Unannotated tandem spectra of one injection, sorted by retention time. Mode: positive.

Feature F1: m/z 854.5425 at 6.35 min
247.201 100
837.563 69
121.061 59
177.108 53
487.226 44
331.163 43
418.242 43
122.067 37
107.081 36
273.218 36

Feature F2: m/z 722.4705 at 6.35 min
365.141 100
705.476 100
706.481 77
177.114 74
135.077 67
247.202 67
379.149 58
123.079 52
287.145 47
381.103 45

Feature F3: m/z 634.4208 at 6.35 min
337.107 100
617.425 80
618.427 69
460.264 41
291.237 35
338.106 34
492.282 33
265.158 32
133.082 29
135.126 29

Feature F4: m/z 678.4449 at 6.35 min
365.133 100
337.102 60
661.450 31
366.133 19
133.084 17
662.456 15
105.031 13
338.103 12
118.076 11
247.199 10

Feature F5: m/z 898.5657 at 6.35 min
133.090 100
247.202 75
300.193 64
882.785 64
531.219 59
398.302 57
89.034 55
192.914 55
416.239 55
119.077 52

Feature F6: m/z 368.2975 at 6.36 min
106.085 100
366.136 40
327.195 28
307.261 25
345.207 14
328.200 14
350.309 12
365.131 11
97.099 7
277.087 6

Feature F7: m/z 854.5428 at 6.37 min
837.557 100
247.203 76
773.422 66
118.075 49
838.571 44
487.221 42
567.293 38
147.080 33
177.109 30
123.046 29

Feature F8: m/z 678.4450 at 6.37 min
365.133 100
337.101 45
661.450 40
662.458 25
366.135 17
247.201 17
349.180 12
367.137 11
133.084 10
121.062 9

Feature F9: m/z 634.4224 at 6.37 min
617.424 100
618.428 42
337.106 32
338.104 31
291.230 26
133.083 18
177.113 16
89.059 15
423.307 14
491.283 12

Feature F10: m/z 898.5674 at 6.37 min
881.585 100
772.331 91
247.199 86
209.050 61
210.141 59
754.855 57
191.176 52
686.326 52
458.284 50
177.111 48

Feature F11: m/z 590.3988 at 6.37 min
573.396 100
574.401 49
416.247 23
447.255 17
91.053 14
265.170 14
291.231 14
423.311 13
335.254 11
133.091 11

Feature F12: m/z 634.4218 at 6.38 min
617.423 100
337.100 52
618.428 37
247.200 24
177.110 16
133.083 16
291.228 16
491.280 16
619.423 12
221.136 11

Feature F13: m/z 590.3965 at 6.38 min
573.397 100
574.404 44
447.255 22
291.229 9
177.112 9
279.151 8
121.065 8
335.263 8
235.133 7
247.212 7

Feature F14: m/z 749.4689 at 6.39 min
177.113 100
133.082 74
291.230 64
335.255 60
247.200 54
746.566 48
309.186 47
209.113 43
661.440 42
317.242 40

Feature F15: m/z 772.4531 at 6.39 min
685.378 100
214.116 94
243.117 69
507.281 67
347.166 59
199.087 55
769.526 47
686.384 46
391.187 42
419.218 42

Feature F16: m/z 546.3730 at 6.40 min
529.372 100
530.372 34
403.231 22
177.112 16
292.231 12
221.139 10
121.062 10
133.083 10
335.255 10
291.228 10

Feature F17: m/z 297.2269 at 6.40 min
279.228 100
153.126 69
243.208 32
280.235 29
261.219 26
149.094 25
251.231 24
109.103 20
252.235 18
183.136 16

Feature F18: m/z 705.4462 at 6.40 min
365.135 100
702.536 28
291.230 26
366.141 23
163.075 22
177.109 20
221.135 19
175.096 15
309.184 15
133.086 14

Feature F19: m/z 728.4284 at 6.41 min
641.350 100
271.147 38
642.352 38
287.142 34
375.195 33
479.243 31
463.249 30
199.088 29
337.095 25
213.108 25

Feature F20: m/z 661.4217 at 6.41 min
365.132 100
133.085 69
177.111 60
291.230 44
221.134 43
309.186 32
335.252 29
658.514 21
184.071 20
535.303 20

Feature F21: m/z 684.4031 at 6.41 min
597.322 100
598.327 43
347.163 40
681.486 33
243.118 31
680.476 26
419.222 25
199.091 23
215.088 23
435.216 23

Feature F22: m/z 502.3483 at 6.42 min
485.345 100
359.205 53
486.349 38
291.229 20
177.110 18
487.349 10
360.211 9
227.127 9
327.188 8
121.064 7

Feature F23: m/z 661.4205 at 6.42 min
177.111 100
658.514 83
221.135 81
291.230 77
336.259 70
133.083 69
292.235 67
265.162 64
341.198 63
335.255 60

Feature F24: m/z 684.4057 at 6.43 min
597.326 100
271.146 75
366.140 66
199.091 58
331.178 53
243.122 46
215.083 43
391.196 42
419.220 42
230.113 41

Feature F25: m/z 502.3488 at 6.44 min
485.345 100
359.203 51
486.345 25
407.335 14
133.084 12
335.256 9
177.110 9
360.205 8
291.227 8
292.234 5

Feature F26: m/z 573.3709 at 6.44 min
133.084 100
291.228 83
177.110 81
337.105 78
365.131 68
447.259 46
570.448 44
261.107 42
335.255 36
336.258 34

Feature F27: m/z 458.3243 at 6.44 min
315.178 100
441.318 65
442.318 25
133.085 16
291.229 15
316.178 13
443.325 10
247.203 9
119.048 8
292.228 7

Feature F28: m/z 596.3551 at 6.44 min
509.271 100
163.072 93
177.110 74
243.119 73
341.103 71
331.171 59
210.112 55
587.914 55
590.876 53
589.389 49

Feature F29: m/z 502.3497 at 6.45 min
485.346 100
359.205 47
486.349 27
407.334 26
133.084 12
177.111 11
291.230 10
487.351 8
360.206 7
424.357 7

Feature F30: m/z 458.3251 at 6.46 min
315.178 100
441.319 79
442.322 22
316.181 19
291.229 16
209.115 15
121.062 13
133.085 11
165.090 7
271.150 7

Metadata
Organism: Homo sapiens
Mass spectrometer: maXis
Sample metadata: material: skin swab
Data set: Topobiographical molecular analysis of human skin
